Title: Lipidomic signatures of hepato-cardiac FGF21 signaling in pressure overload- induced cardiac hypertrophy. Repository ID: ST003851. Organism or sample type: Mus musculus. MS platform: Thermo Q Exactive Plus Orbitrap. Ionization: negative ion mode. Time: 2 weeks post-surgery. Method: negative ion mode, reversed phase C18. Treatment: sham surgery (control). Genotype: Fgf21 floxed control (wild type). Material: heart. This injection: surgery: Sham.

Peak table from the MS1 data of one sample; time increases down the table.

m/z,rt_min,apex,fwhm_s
687.0304,6.68,6.5e4,3
185.0020,6.68,6.4e4,21
345.0184,6.68,6.2e4,5
246.9998,6.70,1.2e5,24
844.5505,6.70,1.1e5,11
807.5382,6.70,8.2e4,11
643.0227,6.70,7.1e4,6
461.0069,6.70,7.0e4,10
154.9912,6.70,6.8e4,24
531.0100,6.70,6.7e4,14
264.9909,6.70,6.2e4,18
311.1691,6.71,1.3e5,40
772.5306,6.71,1.2e5,7
200.1184,6.71,1.1e5,24
252.9940,6.71,7.2e4,11
395.0155,6.71,7.1e4,21
193.0860,6.71,7.0e4,9
218.9879,6.72,1.6e5,21
814.5406,6.72,9.8e4,12
477.0380,6.72,9.5e4,10
182.9864,6.72,8.0e4,5
623.0169,6.72,6.4e4,4
759.5190,6.73,2.5e5,12
245.0039,6.73,8.5e4,4
331.0229,6.73,7.4e4,8
238.9945,6.73,7.4e4,23
845.5537,6.73,6.9e4,9
217.0087,6.73,6.1e4,14
856.5116,6.74,1.1e5,8
220.8867,6.74,9.3e4,7
895.5449,6.74,9.3e4,10
773.5335,6.74,8.0e4,7
198.8635,6.74,7.0e4,9
581.0440,6.74,6.7e4,13
473.0257,6.74,6.3e4,8
860.5459,6.75,1.5e5,5
992.4605,6.75,8.8e4,6
890.4652,6.75,8.2e4,8
615.0462,6.75,7.9e4,21
859.4440,6.75,6.7e4,6
832.4235,6.75,6.5e4,8
206.9878,6.76,1.3e5,15
381.0197,6.76,1.0e5,20
285.0005,6.76,9.3e4,15
399.0272,6.76,6.7e4,6
313.0120,6.76,6.3e4,13
617.0258,6.76,6.3e4,3
201.8581,6.77,1.7e5,9
325.1847,6.77,1.6e5,17
790.7022,6.77,1.3e5,11
449.0070,6.77,9.9e4,14
180.9883,6.77,8.9e4,25
505.0119,6.77,8.3e4,6
371.0151,6.77,8.0e4,10
789.6963,6.77,7.8e4,10
939.4576,6.77,7.5e4,9
332.9983,6.77,6.9e4,7
673.0317,6.77,6.6e4,7
537.0391,6.77,6.3e4,10
258.9008,6.78,2.1e5,9
186.9977,6.78,9.7e4,20
527.0348,6.78,8.1e4,20
395.0359,6.78,7.7e4,9
525.0191,6.78,7.4e4,24
235.0031,6.79,1.3e5,22
212.9973,6.79,1.2e5,2
202.9964,6.79,8.6e4,11
385.0119,6.79,7.6e4,22
305.0034,6.79,6.2e4,16
231.9312,6.80,2.5e5,14
988.4772,6.80,1.1e5,5
361.0133,6.80,8.3e4,7
527.0154,6.80,7.2e4,8
459.0478,6.80,6.3e4,11
641.0450,6.80,6.1e4,11
187.9407,6.81,9.4e4,23
513.0192,6.81,7.7e4,22
503.0161,6.83,7.1e4,6
555.0290,6.83,6.4e4,16
473.2828,6.84,1.1e5,17
599.0349,6.84,9.6e4,22
983.4812,6.84,9.0e4,3
861.4432,6.84,8.8e4,5
295.0015,6.84,8.4e4,21
170.9898,6.84,8.3e4,12
637.0328,6.84,7.3e4,20
669.0395,6.84,6.3e4,14
267.0095,6.85,1.5e5,18
830.5737,6.86,2.5e5,9
780.5182,6.86,1.9e5,5
816.5330,6.86,1.3e5,5
603.0471,6.86,9.8e4,13
633.0577,6.86,8.8e4,5
389.0077,6.86,7.9e4,5
830.4964,6.87,1.1e5,7
823.5405,6.88,2.8e5,10
349.0133,6.88,1.5e5,36
659.0353,6.88,9.5e4,5
921.4604,6.89,1.6e5,9
975.4897,6.89,1.3e5,7
465.0177,6.89,1.2e5,6
363.0295,6.89,9.6e4,18
249.0189,6.89,9.3e4,15
763.1989,6.90,1.3e5,10
331.0221,6.90,9.4e4,15
940.5377,6.92,1.3e5,10
467.0342,6.92,7.3e4,4
861.4423,6.93,2.2e5,7
744.4987,6.94,2.0e5,5
807.5375,6.94,1.8e5,7
463.0228,6.95,1.4e5,11
245.0037,6.95,9.2e4,9
830.4965,6.96,1.6e5,7
431.0160,6.96,1.4e5,24
469.0302,6.96,1.2e5,10
154.9912,6.96,6.8e4,12
806.5350,6.97,2.5e5,12
910.4393,6.97,2.0e5,16
381.0199,6.97,1.1e5,18
761.8121,6.97,1.1e5,5
224.9961,6.97,1.1e5,4
397.0134,6.97,9.2e4,10
849.5481,6.98,2.0e5,11
317.0037,6.98,9.3e4,7
523.0596,6.98,7.1e4,7
547.0213,6.99,1.2e5,4
337.0298,6.99,9.8e4,13
657.0559,6.99,9.5e4,8
507.0282,6.99,8.5e4,7
453.0190,6.99,8.2e4,5
487.0205,6.99,7.4e4,7
285.0004,7.01,1.1e5,5
259.0009,7.01,1.0e5,10
445.0118,7.01,9.0e4,9
186.9979,7.01,8.9e4,11
559.0218,7.01,8.5e4,5
575.0528,7.01,8.3e4,6
397.0310,7.01,8.2e4,10
286.9961,7.01,7.8e4,7
1000.5079,7.01,7.2e4,5
607.0412,7.01,6.6e4,8
491.0169,7.01,6.2e4,9
483.0088,7.02,1.1e5,10
495.0287,7.02,9.9e4,21
401.0061,7.02,9.3e4,9
551.0335,7.02,9.3e4,48
461.0433,7.02,7.4e4,3
419.0329,7.02,6.2e4,7
820.4233,7.03,1.7e5,7
411.0096,7.03,1.4e5,5
503.0161,7.03,8.8e4,6
226.9942,7.03,8.5e4,8
683.0341,7.03,8.0e4,6
677.0633,7.03,7.8e4,3
819.5384,7.04,2.0e5,16
786.5663,7.04,1.9e5,9
580.4952,7.04,1.8e5,4
1001.5070,7.04,1.2e5,6
205.0089,7.04,8.2e4,7
621.0380,7.04,8.0e4,5
185.0056,7.04,7.5e4,5
541.0504,7.04,7.4e4,4
334.9978,7.04,6.6e4,9
792.5551,7.05,2.2e5,7
413.0261,7.05,1.1e5,12
579.0279,7.05,1.1e5,8
601.0308,7.05,1.0e5,5
363.0292,7.05,9.7e4,9
920.5653,7.05,8.9e4,5
760.5184,7.05,8.7e4,9
723.5094,7.05,6.9e4,5
675.0476,7.05,6.8e4,5
717.0567,7.05,6.2e4,7
613.0508,7.05,6.2e4,5
939.4575,7.07,1.2e5,5
623.0348,7.07,1.1e5,5
229.0088,7.07,1.1e5,9
317.0068,7.07,8.3e4,28
673.0512,7.07,6.4e4,7
226.9968,7.07,6.2e4,6
936.4550,7.08,2.1e5,12
367.0041,7.08,1.0e5,17
192.9883,7.08,8.6e4,12
543.0463,7.08,8.0e4,8
297.1627,7.08,7.9e4,7
693.0375,7.08,7.4e4,6
639.0281,7.08,7.2e4,7
701.0462,7.08,6.6e4,3
525.0191,7.08,6.2e4,6
891.4565,7.09,2.7e5,10
245.0039,7.09,1.2e5,6
387.0272,7.09,9.9e4,7
713.0444,7.09,9.6e4,4
369.0000,7.09,8.1e4,11
587.0164,7.09,7.8e4,7
597.0185,7.09,7.2e4,8
240.9905,7.09,6.6e4,9
856.5118,7.10,1.3e5,13
553.0502,7.10,6.4e4,6
886.4554,7.11,2.7e5,10
252.9939,7.11,1.0e5,8
633.0375,7.11,8.4e4,7
874.5615,7.11,8.2e4,5
356.9998,7.11,7.7e4,12
643.0407,7.11,6.9e4,7
637.0331,7.11,6.4e4,8
627.0290,7.11,6.3e4,5
455.0148,7.13,1.2e5,8
611.0339,7.13,1.1e5,7
789.2524,7.13,8.7e4,7
202.9388,7.13,6.7e4,10
365.0065,7.13,6.2e4,11
845.4489,7.14,1.7e5,5
257.0050,7.14,8.2e4,9
529.0117,7.14,7.8e4,5
485.0254,7.14,7.2e4,11
453.0189,7.14,7.0e4,4
938.4561,7.15,2.5e5,10
152.9953,7.15,1.7e5,6
399.0102,7.15,1.2e5,6
591.0478,7.15,1.0e5,14
527.0348,7.15,9.9e4,33
208.9837,7.15,8.1e4,10
583.0226,7.15,6.2e4,6
187.0965,7.16,9.0e4,27
363.0095,7.16,8.4e4,39
479.0165,7.16,6.6e4,12
774.5354,7.17,1.9e5,15
832.5509,7.17,1.4e5,14
603.0476,7.17,1.0e5,15
411.0102,7.17,7.9e4,5
723.0479,7.17,7.9e4,9
541.0311,7.17,7.6e4,41
880.5983,7.18,2.6e5,10
743.5259,7.18,2.0e5,4
331.0229,7.18,9.3e4,6
806.5336,7.18,8.0e4,7
238.9945,7.18,7.8e4,42
489.0381,7.18,7.3e4,14
481.0134,7.19,1.3e5,10
868.5356,7.19,1.2e5,9
195.0064,7.19,9.3e4,18
234.9831,7.19,7.2e4,3
525.0379,7.19,7.0e4,15
609.0383,7.19,7.0e4,39
387.0269,7.20,1.2e5,36
633.0373,7.20,8.3e4,38
335.0140,7.20,8.1e4,20
255.0061,7.20,7.6e4,40
605.0265,7.20,7.3e4,19
517.0308,7.20,7.1e4,13
289.0116,7.21,1.2e5,3
756.5192,7.21,1.1e5,8
419.0328,7.21,1.1e5,41
579.0277,7.21,1.0e5,6
183.0063,7.21,1.0e5,5
561.0372,7.21,9.5e4,35
477.0383,7.21,9.4e4,4
220.9837,7.21,8.4e4,40
589.0317,7.21,7.5e4,36
212.9971,7.22,1.2e5,5
545.0258,7.22,9.8e4,27
565.0488,7.22,9.2e4,53
413.0061,7.22,9.2e4,33
169.0858,7.22,8.1e4,22
235.0028,7.22,7.7e4,5
585.0193,7.22,7.5e4,37
567.0286,7.22,6.7e4,4
513.0188,7.22,6.6e4,6
465.0543,7.23,1.0e5,3
533.0425,7.23,9.2e4,45
455.0145,7.23,8.8e4,37
902.5539,7.23,8.6e4,5
573.0373,7.23,8.0e4,23
597.0185,7.23,7.3e4,10
617.0447,7.23,6.1e4,8
870.5478,7.24,1.4e5,11
948.5435,7.24,1.0e5,10
501.0366,7.24,9.1e4,38
770.5142,7.24,8.1e4,8
385.0115,7.24,6.8e4,40
725.0440,7.24,6.7e4,10
425.0061,7.24,6.7e4,7
466.9963,7.24,6.6e4,5
171.0188,7.24,6.3e4,7
395.0351,7.24,6.3e4,7
190.8873,7.24,6.2e4,11
469.0298,7.25,1.2e5,8
305.0232,7.25,1.1e5,18
204.9395,7.25,1.1e5,23
766.5397,7.25,1.1e5,9
447.0277,7.25,1.1e5,71
176.9969,7.25,8.7e4,41
331.0028,7.25,8.5e4,7
274.9959,7.25,8.4e4,23
377.0064,7.25,7.2e4,11
221.0036,7.25,6.9e4,7
249.0190,7.25,6.8e4,4
182.9864,7.25,6.8e4,37
543.0094,7.25,6.7e4,7
269.0052,7.25,6.5e4,17
617.0254,7.25,6.3e4,38
152.9956,7.27,1.1e5,14
525.0560,7.27,7.4e4,33
313.0117,7.27,6.6e4,6
279.0064,7.27,6.6e4,9
169.0070,7.27,6.2e4,29
950.4921,7.28,1.6e5,13
205.0085,7.28,9.1e4,14
451.0392,7.28,8.7e4,7
268.9857,7.28,7.1e4,76
733.0522,7.28,6.9e4,5
337.0298,7.29,1.2e5,6
173.9250,7.29,1.1e5,20
383.0154,7.29,1.1e5,38
301.0117,7.29,7.4e4,48
332.9985,7.29,7.3e4,9
220.8867,7.29,7.0e4,6
353.0249,7.31,1.1e5,4
537.0180,7.31,8.9e4,43
230.9879,7.31,8.0e4,11
453.0185,7.31,8.0e4,35
187.9772,7.31,7.8e4,24
661.0317,7.31,7.4e4,8
417.0176,7.31,7.3e4,7
236.9953,7.31,7.1e4,36
399.0100,7.31,6.8e4,17
473.0052,7.31,6.5e4,34
463.0029,7.31,6.5e4,12
531.0101,7.31,6.2e4,5
409.0311,7.31,6.1e4,25
503.0155,7.31,6.1e4,7
688.4928,7.32,2.1e5,8
259.0009,7.32,1.5e5,38
371.0154,7.32,1.0e5,42
257.0049,7.32,7.6e4,11
219.0043,7.32,6.7e4,8
173.0020,7.32,6.6e4,15
739.0595,7.32,6.5e4,3
911.4382,7.32,6.2e4,8
323.0138,7.33,1.4e5,36
297.0169,7.33,8.0e4,28
697.0499,7.33,7.2e4,21
341.0044,7.34,1.3e5,18
529.0307,7.34,9.8e4,49
197.0022,7.34,9.5e4,27
563.0336,7.34,7.4e4,33
194.9233,7.34,7.0e4,32
696.4982,7.35,1.5e5,8
373.0109,7.35,1.4e5,32
369.0361,7.35,8.4e4,32
295.0013,7.35,7.7e4,34
607.0228,7.35,7.1e4,9
451.0028,7.35,6.8e4,38
429.0174,7.35,6.8e4,9
768.5411,7.35,6.7e4,5
671.0354,7.35,6.5e4,14
948.4708,7.36,1.4e5,11
391.0025,7.36,9.2e4,23
284.9970,7.36,7.3e4,37
509.0243,7.36,7.2e4,34
180.9907,7.36,6.9e4,12
477.0181,7.36,6.8e4,37
631.0411,7.36,6.6e4,12
708.4983,7.37,9.2e4,10
245.0039,7.37,8.2e4,18
162.9976,7.37,8.0e4,39
298.9962,7.37,7.3e4,20
569.0242,7.39,8.9e4,29
593.0436,7.39,8.7e4,44
583.0398,7.39,8.1e4,36
513.0189,7.39,7.8e4,4
178.9767,7.39,6.6e4,25
246.9998,7.40,1.4e5,42
319.0025,7.40,1.0e5,25
212.9972,7.40,1.0e5,4
949.4735,7.40,8.2e4,13
435.0277,7.40,6.9e4,29
266.9899,7.40,6.8e4,30
348.9936,7.40,6.8e4,4
639.0657,7.40,6.2e4,6
561.0188,7.40,6.1e4,6
798.5385,7.41,1.8e5,9
214.9930,7.41,9.9e4,49
159.8926,7.41,8.8e4,29
963.4693,7.41,8.7e4,6
597.0554,7.41,7.8e4,35
397.0309,7.41,7.8e4,34
276.9917,7.41,7.6e4,35
875.5644,7.41,6.6e4,14
822.5671,7.42,9.1e4,9
977.5066,7.44,1.7e5,15
365.0248,7.44,9.2e4,39
647.0529,7.44,7.6e4,31
491.0339,7.44,7.5e4,14
287.0126,7.44,6.4e4,32
495.0091,7.44,6.3e4,27
874.5614,7.45,1.1e5,17
886.4394,7.45,9.5e4,10
257.0052,7.45,8.5e4,21
